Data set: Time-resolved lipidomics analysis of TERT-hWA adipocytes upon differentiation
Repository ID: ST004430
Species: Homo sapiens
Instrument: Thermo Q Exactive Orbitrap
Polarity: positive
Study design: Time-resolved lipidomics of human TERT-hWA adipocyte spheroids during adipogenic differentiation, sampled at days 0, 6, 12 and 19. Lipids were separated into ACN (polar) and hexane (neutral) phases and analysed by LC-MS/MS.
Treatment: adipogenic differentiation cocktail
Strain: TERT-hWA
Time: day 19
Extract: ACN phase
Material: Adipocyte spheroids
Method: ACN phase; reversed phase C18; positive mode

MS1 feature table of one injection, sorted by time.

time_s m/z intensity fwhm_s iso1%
2054 370.8190 1.1e4 76 -
2054 310.2748 9.7e3 19 -
2054 476.9084 8.6e3 38 -
2054 337.8908 8.6e3 22 -
2057 453.8009 1.0e4 41 -
2060 315.2731 1.1e4 101 -
2060 257.2118 9.8e3 22 -
2060 306.2796 7.8e3 19 -
2063 302.9219 9.0e3 14 -
2068 399.2509 9.6e3 19 -
2071 442.7540 1.1e4 25 -
2071 455.8027 1.0e4 17 -
2073 282.1708 1.1e4 85 -
2076 296.8746 9.6e3 25 -
2082 570.7703 9.9e3 19 -
2084 307.8581 1.1e4 16 -
2084 282.2076 8.8e3 57 -
